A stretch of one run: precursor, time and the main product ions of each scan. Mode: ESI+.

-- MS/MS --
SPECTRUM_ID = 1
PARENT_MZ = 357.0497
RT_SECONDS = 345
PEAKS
107.086/100
179.185/89
343.002/82
324.992/69
355.173/67
223.169/64
343.999/62
267.002/60
99.080/56
225.092/56
81.068/53
108.087/53
263.179/53
295.182/53
319.225/53
91.056/51
339.270/51
245.157/49
268.960/49
174.989/47
298.270/47
353.197/47
227.059/44
241.112/44
323.119/42
341.060/42
344.991/40
357.047/40

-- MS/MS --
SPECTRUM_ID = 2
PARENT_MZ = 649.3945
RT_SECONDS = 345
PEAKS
649.395/100
647.344/30
307.265/30
647.377/30
647.438/23
647.877/14
646.386/13
646.899/12
629.391/9
646.427/8
89.059/7
638.400/7
133.100/7
629.873/7
308.272/6
249.112/6
161.136/5
637.363/5
263.238/5
323.256/5
562.331/4
227.197/4
281.138/4
366.244/4
581.335/4
593.348/4
101.058/4
353.238/4

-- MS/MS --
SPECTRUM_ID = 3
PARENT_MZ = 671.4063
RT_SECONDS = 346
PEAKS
671.407/100
669.393/40
307.263/31
669.882/19
668.394/19
668.904/14
133.085/12
89.060/10
308.265/10
651.406/8
87.046/7
651.903/7
189.106/6
143.106/6
269.154/6
435.220/6
664.397/5
229.157/5
261.226/5
177.117/5
481.291/5
652.933/5
245.136/5
405.212/5
667.886/4
162.131/4
669.725/4
193.159/4

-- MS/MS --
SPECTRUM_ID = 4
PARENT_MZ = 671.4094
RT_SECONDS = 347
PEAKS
671.408/100
669.396/27
668.408/25
307.262/22
668.930/15
652.415/9
417.232/7
177.107/7
277.104/7
321.221/6
201.116/6
263.240/5
669.862/5
308.254/5
357.200/5
221.141/5
655.430/5
667.889/5
668.488/5
190.124/5
211.115/5
393.206/5
145.056/5
191.137/5
653.421/5
371.161/5
525.279/5
89.060/5

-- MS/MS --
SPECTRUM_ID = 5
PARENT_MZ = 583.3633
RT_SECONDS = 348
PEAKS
580.349/100
581.342/74
307.265/73
580.846/69
563.853/46
563.356/36
133.088/32
263.238/26
571.339/24
105.071/23
123.079/23
81.071/18
99.045/18
580.302/18
121.103/18
294.213/17
567.357/17
277.222/17
233.050/17
349.165/17
343.171/16
211.089/15
581.537/15
157.102/14
199.140/14
196.088/14
224.098/14
291.170/14

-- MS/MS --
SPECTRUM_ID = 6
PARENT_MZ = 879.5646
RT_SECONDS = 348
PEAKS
879.564/100
877.549/10
781.532/7
877.460/6
307.272/6
876.543/5
875.498/4
782.547/4
876.506/3
184.072/3
457.233/3
765.731/3
423.260/3
875.568/2
840.573/2
281.142/2
125.094/2
171.138/2
705.397/2
860.507/2
331.176/2
415.257/2
437.276/2
841.583/2
93.073/2
875.855/2
771.461/2
772.418/2

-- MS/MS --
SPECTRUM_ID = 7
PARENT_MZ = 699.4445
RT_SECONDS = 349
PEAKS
699.436/100
697.418/55
605.422/19
307.259/13
133.081/11
696.380/11
515.309/10
681.441/10
696.905/10
199.131/9
215.125/9
308.272/9
275.200/8
632.922/8
324.255/8
185.108/7
101.058/7
431.267/7
567.335/7
105.040/7
523.771/7
697.902/7
161.128/6
227.205/6
498.245/6
630.856/6
665.420/6
534.315/6

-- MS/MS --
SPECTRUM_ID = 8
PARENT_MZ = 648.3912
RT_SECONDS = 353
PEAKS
648.390/100
646.416/23
89.060/22
323.269/21
645.409/20
646.372/19
133.087/17
323.239/12
645.882/11
365.230/10
629.396/9
626.869/8
637.389/8
177.111/8
95.086/7
233.067/7
475.348/7
349.190/6
644.864/6
565.803/6
646.877/6
645.032/6
631.398/5
486.324/5
646.320/5
321.178/5
349.151/5
213.161/5

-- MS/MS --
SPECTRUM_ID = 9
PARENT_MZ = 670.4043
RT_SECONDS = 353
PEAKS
670.399/100
667.400/41
668.388/22
307.261/20
323.254/20
133.087/17
667.891/17
207.069/15
215.128/14
89.061/10
159.119/10
227.101/10
183.088/10
311.165/10
447.285/9
233.109/9
305.252/9
651.405/9
633.469/8
255.135/8
175.145/8
333.178/8
401.225/8
575.348/7
668.887/7
634.458/7
160.119/7
177.111/7

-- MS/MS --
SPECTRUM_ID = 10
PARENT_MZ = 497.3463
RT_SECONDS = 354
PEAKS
497.347/100
495.337/12
494.790/4
184.076/4
494.297/3
307.265/3
251.234/2
494.761/2
323.259/2
495.381/2
446.306/2
133.085/2
165.091/2
433.196/2
137.070/1
409.178/1
87.046/1
95.084/1
352.701/1
481.260/1
495.760/1
324.196/1
347.112/1
462.293/1
161.061/1
459.110/1
157.103/1
232.103/1

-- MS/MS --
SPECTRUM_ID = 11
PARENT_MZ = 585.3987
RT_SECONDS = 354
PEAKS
585.395/100
582.346/25
583.361/21
582.853/14
317.206/6
133.088/6
583.844/6
89.059/4
109.102/3
534.846/3
221.137/3
323.251/3
472.302/2
189.121/2
199.168/2
251.241/2
117.092/2
583.109/2
177.116/2
565.378/2
145.073/2
327.175/2
241.117/2
271.044/2
397.314/2
409.927/2
455.295/2
583.251/2

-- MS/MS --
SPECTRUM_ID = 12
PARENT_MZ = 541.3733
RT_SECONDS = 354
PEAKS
541.372/100
538.323/19
539.322/13
538.824/7
323.259/5
133.085/5
538.369/4
227.127/4
397.212/2
307.271/2
425.299/2
177.110/2
393.220/2
153.126/2
273.087/2
281.263/2
123.112/2
495.217/2
108.098/2
135.081/2
352.265/2
395.211/2
181.110/1
93.078/1
179.123/1
189.136/1
173.104/1
284.166/1

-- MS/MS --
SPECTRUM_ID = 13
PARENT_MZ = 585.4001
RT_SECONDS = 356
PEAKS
585.397/100
582.354/22
583.353/22
582.849/16
323.259/4
307.263/4
583.858/4
324.271/3
478.961/3
189.112/2
255.085/2
567.392/2
279.701/2
583.428/2
479.359/2
415.228/2
357.242/2
123.079/2
507.061/2
568.313/2
173.141/2
199.129/2
207.108/2
241.105/2
156.011/2
157.099/2
189.163/2
260.012/2

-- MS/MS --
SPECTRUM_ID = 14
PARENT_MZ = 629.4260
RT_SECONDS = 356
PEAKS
629.425/100
626.373/50
626.877/35
627.380/34
627.867/9
89.060/5
133.084/5
323.261/5
471.270/4
611.412/4
307.261/3
626.486/3
451.330/3
109.104/3
145.102/3
177.100/3
279.235/3
430.336/3
252.087/3
592.328/3
307.169/3
215.126/3
609.420/3
261.224/3
598.290/3
146.103/3
227.203/3
557.389/3

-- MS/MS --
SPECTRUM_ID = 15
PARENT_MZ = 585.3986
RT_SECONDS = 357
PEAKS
585.396/100
583.346/40
582.352/38
582.854/18
583.840/15
323.256/11
133.084/5
227.200/5
89.061/4
327.205/4
578.249/4
307.261/4
215.124/4
317.208/3
563.315/3
578.882/3
177.121/3
558.023/3
251.087/3
348.376/3
221.135/3
250.217/3
90.066/3
385.174/3
99.119/3
161.058/3
365.304/3
105.073/2

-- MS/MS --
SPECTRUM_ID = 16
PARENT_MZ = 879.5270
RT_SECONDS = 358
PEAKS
879.532/100
877.551/61
876.523/7
877.476/6
875.495/5
876.036/4
679.352/3
371.237/3
215.126/3
157.101/3
781.524/3
877.660/3
313.271/2
446.275/2
521.382/2
861.524/2
783.458/2
125.059/2
439.189/2
539.393/2
782.516/2
875.435/2
89.061/2
132.068/2
839.556/2
315.186/2
618.257/2
876.458/2

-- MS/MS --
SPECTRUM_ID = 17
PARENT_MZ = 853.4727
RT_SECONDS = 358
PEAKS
853.472/100
849.557/37
851.561/20
850.550/15
323.257/10
227.203/9
89.060/8
307.273/7
850.611/6
850.455/6
189.088/6
851.490/6
277.094/5
228.131/5
199.089/5
447.253/4
849.455/4
850.002/4
181.095/4
307.176/4
199.141/3
723.434/3
739.452/3
822.962/3
121.068/3
184.073/3
851.013/3
331.218/3

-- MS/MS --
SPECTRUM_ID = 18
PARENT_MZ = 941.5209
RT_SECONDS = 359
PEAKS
941.523/100
937.604/26
937.556/17
938.609/12
939.551/9
938.060/7
939.622/6
323.252/5
939.908/5
307.259/4
133.085/4
321.249/4
850.104/4
611.332/4
937.470/3
239.161/3
181.124/3
409.180/3
426.267/3
269.128/3
938.866/3
239.129/3
325.268/3
920.537/3
199.102/3
362.242/3
760.949/3
894.989/3

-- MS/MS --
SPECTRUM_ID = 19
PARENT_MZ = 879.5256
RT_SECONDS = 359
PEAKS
879.528/100
877.548/57
875.501/6
876.539/4
875.574/4
876.506/4
133.087/3
227.202/3
771.458/2
228.203/2
583.277/2
874.826/2
877.006/2
781.530/2
751.099/2
249.063/2
403.225/2
561.325/2
215.125/2
313.287/2
699.373/2
257.133/2
341.233/2
877.990/2
825.461/2
876.031/2
625.334/2
876.602/2

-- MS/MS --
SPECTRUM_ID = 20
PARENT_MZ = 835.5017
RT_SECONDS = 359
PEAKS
835.503/100
833.522/42
832.487/5
225.134/5
832.537/4
831.470/4
215.125/3
831.531/3
833.425/3
199.132/3
259.209/2
832.987/2
184.074/2
307.264/2
330.256/2
465.339/2
439.164/2
133.081/2
190.132/2
831.971/2
261.219/2
236.147/2
817.532/2
372.225/2
828.428/2
398.034/2
429.923/2
453.360/2

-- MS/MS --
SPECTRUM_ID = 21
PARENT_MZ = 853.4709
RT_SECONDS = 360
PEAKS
853.471/100
849.554/41
850.555/23
851.563/10
851.480/8
849.475/7
323.255/6
321.254/5
133.088/5
287.151/5
850.460/5
89.063/4
557.329/4
227.194/4
507.287/3
851.034/3
850.008/3
199.096/3
223.123/3
419.224/3
706.384/3
149.101/2
575.871/2
189.041/2
259.112/2
558.278/2
729.637/2
371.245/2

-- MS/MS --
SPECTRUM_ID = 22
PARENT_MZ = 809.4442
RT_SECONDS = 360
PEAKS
809.445/100
805.527/48
806.527/26
807.533/11
807.472/11
227.200/11
479.242/5
807.005/5
375.190/5
805.979/4
133.085/4
271.152/4
185.114/4
806.444/4
375.215/4
769.403/4
177.107/3
189.092/3
221.142/3
807.600/3
89.060/3
269.146/3
259.199/3
317.172/3
307.264/3
381.204/3
469.346/3
276.120/3

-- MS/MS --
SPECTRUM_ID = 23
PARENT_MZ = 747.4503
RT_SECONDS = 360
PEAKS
747.452/100
745.463/23
744.450/9
125.094/6
215.127/6
253.152/4
227.129/4
351.216/4
743.507/4
745.943/4
89.061/3
743.446/3
133.084/3
137.096/3
585.317/3
177.112/3
593.330/3
184.072/3
484.327/3
732.532/3
744.510/3
539.390/3
149.100/3
455.307/3
532.805/3
669.349/3
235.143/2
237.101/2

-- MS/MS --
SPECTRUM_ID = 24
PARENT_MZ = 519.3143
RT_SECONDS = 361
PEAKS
519.316/100
227.200/61
517.374/35
517.302/31
516.314/20
481.354/13
133.087/13
228.203/11
517.802/11
119.086/10
516.820/10
213.115/9
433.190/8
210.117/8
89.060/7
242.287/7
321.196/7
508.832/7
311.257/7
217.122/6
318.188/6
184.069/6
251.075/6
462.279/6
164.129/6
201.148/6
157.087/6
175.119/6

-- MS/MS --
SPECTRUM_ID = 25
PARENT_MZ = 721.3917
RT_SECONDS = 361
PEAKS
721.394/100
718.479/78
717.474/74
719.477/32
307.260/15
89.060/14
227.199/12
308.275/10
337.198/6
271.156/5
131.083/5
355.221/5
564.832/5
541.337/5
717.932/5
420.241/4
169.129/4
331.189/4
525.263/4
527.301/4
648.377/4
661.421/4
340.262/4
242.294/4
323.264/4
553.285/4
155.074/4
319.195/4

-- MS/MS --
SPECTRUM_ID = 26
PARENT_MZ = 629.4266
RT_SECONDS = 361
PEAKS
629.423/100
627.411/15
626.370/12
307.269/6
133.085/6
626.421/5
626.882/4
177.109/4
611.350/3
227.129/3
229.142/2
489.309/2
279.216/2
213.117/2
365.208/2
593.382/2
165.090/2
199.139/2
101.066/2
307.206/2
417.374/2
473.933/2
253.251/2
151.111/2
156.007/2
483.154/2
507.290/2
619.857/2

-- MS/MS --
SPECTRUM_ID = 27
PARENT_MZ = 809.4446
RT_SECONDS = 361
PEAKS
809.442/100
806.531/52
805.527/50
807.491/21
807.463/20
807.532/18
806.467/8
133.084/7
227.200/7
806.016/6
307.262/6
215.120/5
373.226/5
228.201/5
452.227/5
251.081/5
807.367/5
795.283/4
523.248/4
450.260/4
177.118/4
496.275/4
213.113/4
499.305/4
511.357/4
619.343/4
313.274/3
87.043/3

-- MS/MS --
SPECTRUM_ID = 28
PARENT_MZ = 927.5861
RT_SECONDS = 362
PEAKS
927.586/100
923.561/15
925.596/9
923.626/7
924.548/7
227.199/6
215.126/4
177.108/4
924.653/3
547.543/3
923.031/2
925.495/2
625.384/2
926.029/2
281.216/2
305.133/2
159.111/2
639.383/2
358.236/2
627.364/2
97.063/2
307.295/2
830.024/2
887.087/2
475.279/2
507.305/2
228.216/2
634.109/2

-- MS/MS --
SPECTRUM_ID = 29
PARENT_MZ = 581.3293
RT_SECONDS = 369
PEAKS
581.333/100
393.223/10
579.360/9
579.339/7
307.263/6
177.112/6
323.262/6
211.092/6
227.201/6
325.274/6
319.221/5
183.134/4
89.057/4
578.378/4
287.144/4
213.186/3
352.213/3
251.084/3
307.112/3
437.223/3
576.345/3
578.318/3
331.171/3
227.131/3
252.203/3
415.224/3
279.154/3
151.100/3

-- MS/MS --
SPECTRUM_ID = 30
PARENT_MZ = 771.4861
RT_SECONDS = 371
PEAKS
771.488/100
769.476/5
768.966/3
767.464/3
685.375/3
215.127/3
89.058/2
307.271/2
769.435/2
131.087/2
199.132/2
331.169/2
227.126/2
184.077/2
768.442/2
201.111/2
308.280/2
287.158/2
325.275/2
271.159/2
259.154/2
474.330/2
133.085/1
335.156/1
347.212/1
243.135/1
725.394/1
121.076/1
